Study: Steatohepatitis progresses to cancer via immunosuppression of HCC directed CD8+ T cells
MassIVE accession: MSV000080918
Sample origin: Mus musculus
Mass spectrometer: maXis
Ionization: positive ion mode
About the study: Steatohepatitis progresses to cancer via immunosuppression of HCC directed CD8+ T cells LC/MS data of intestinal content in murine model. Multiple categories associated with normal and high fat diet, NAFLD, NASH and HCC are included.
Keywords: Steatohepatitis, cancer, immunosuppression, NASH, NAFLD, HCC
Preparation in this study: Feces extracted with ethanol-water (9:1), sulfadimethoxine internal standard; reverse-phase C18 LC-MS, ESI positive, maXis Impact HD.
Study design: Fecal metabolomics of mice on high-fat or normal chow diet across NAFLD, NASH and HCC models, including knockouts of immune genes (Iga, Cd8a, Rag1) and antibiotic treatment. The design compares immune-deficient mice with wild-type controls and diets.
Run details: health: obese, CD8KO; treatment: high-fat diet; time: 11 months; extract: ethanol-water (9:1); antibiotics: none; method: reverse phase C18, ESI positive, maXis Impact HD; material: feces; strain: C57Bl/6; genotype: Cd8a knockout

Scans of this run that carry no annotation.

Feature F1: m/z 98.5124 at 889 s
M/Z          Intensity
=========================
86.009       8
87.003       71
90.947       8
96.010       100
96.108       5

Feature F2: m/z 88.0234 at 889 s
M/Z          Intensity
=========================
77.998       16
86.007       100
88.024       11

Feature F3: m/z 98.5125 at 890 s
M/Z          Intensity
=========================
78.000       5
84.995       5
87.004       100
89.091       5
90.948       8
96.010       72
97.008       14

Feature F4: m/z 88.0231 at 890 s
M/Z          Intensity
=========================
76.993       28
78.000       44
86.007       100

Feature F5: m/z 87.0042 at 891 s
M/Z          Intensity
=========================
77.007       41
82.978       35
84.016       96
84.092       33
85.005       39
87.004       100

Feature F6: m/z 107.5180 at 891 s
M/Z          Intensity
=========================
77.999       20
81.999       23
84.017       76
84.992       13
86.009       76
86.921       25
93.019       100
95.011       78
97.950       15
98.017       19
102.026      22
105.033      29

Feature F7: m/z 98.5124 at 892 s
M/Z          Intensity
=========================
86.007       7
87.004       100
95.010       7
96.009       86

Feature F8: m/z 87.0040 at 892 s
M/Z          Intensity
=========================
75.001       21
84.015       100
87.004       57

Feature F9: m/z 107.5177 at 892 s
M/Z          Intensity
=========================
75.009       7
76.917       8
77.003       12
77.997       5
84.015       12
86.007       100
88.907       10
92.992       11
93.020       40
95.012       31
99.002       8
102.026      13

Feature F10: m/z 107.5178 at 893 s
M/Z          Intensity
=========================
75.010       21
76.991       21
84.004       21
84.015       35
86.007       100
87.003       63
93.021       87
94.964       23
95.011       56
96.009       51
97.954       15
105.006      17

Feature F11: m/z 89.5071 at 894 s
M/Z          Intensity
=========================
86.006       10
87.004       100

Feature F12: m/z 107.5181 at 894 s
M/Z          Intensity
=========================
74.941       9
75.010       14
84.016       36
86.007       100
88.957       11
93.021       83
95.013       19
96.001       16
97.012       15
97.059       5
97.989       11

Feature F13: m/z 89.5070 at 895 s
M/Z          Intensity
=========================
77.999       8
86.007       13
87.004       100

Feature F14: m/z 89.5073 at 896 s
M/Z          Intensity
=========================
77.999       10
86.007       7
87.004       100

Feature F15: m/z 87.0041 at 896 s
M/Z          Intensity
=========================
75.010       27
77.000       61
77.992       48
81.999       49
84.016       68
87.005       100

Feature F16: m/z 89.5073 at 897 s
M/Z          Intensity
=========================
77.998       10
87.004       100

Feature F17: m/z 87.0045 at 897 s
M/Z          Intensity
=========================
74.937       3
77.996       3
84.959       6
87.005       100

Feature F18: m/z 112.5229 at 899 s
M/Z          Intensity
=========================
74.933       8
79.995       8
81.937       5
83.930       5
84.014       6
87.004       45
88.004       30
88.022       12
88.951       5
89.000       19
90.948       100
93.021       16
96.009       70
97.011       73
98.011       15
98.948       8
99.013       29
99.948       37
99.999       5
100.945      29
101.010      5
102.958      5
103.945      7
105.011      6
106.016      35
107.014      10
108.958      10
109.015      5

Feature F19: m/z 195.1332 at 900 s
M/Z          Intensity
=========================
88.952       8
102.948      9
107.049      11
127.970      8
128.990      8
129.953      11
132.961      17
134.976      10
148.991      16
149.016      17
150.970      14
154.976      10
155.977      19
163.970      9
164.987      41
165.031      12
165.984      14
170.970      8
171.989      16
173.987      100
174.988      9
177.958      8
178.115      8
185.016      9
188.000      10
190.980      8
191.104      9
192.982      84

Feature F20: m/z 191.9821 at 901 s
M/Z          Intensity
=========================
74.934       16
77.037       9
86.950       10
95.049       11
100.944      12
106.067      17
107.947      9
115.958      13
116.965      12
121.967      30
125.025      9
131.976      14
132.958      14
133.084      10
135.044      14
135.083      11
140.015      9
148.993      37
150.939      10
150.968      22
159.879      10
162.988      9
164.987      100
167.980      11
174.136      10
182.920      16
185.038      9
186.937      16

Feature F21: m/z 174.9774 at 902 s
M/Z          Intensity
=========================
84.953       14
90.903       20
90.948       100
98.972       25
107.951      22
111.984      22
113.965      17
116.982      19
122.022      23
129.993      29
131.003      31
131.929      17
132.961      80
133.934      18
135.946      30
139.019      14
146.963      31
149.011      66
149.941      25
149.961      22
150.015      51
150.968      36
153.956      16
155.977      33
164.985      17
167.027      14
167.971      24
173.084      20
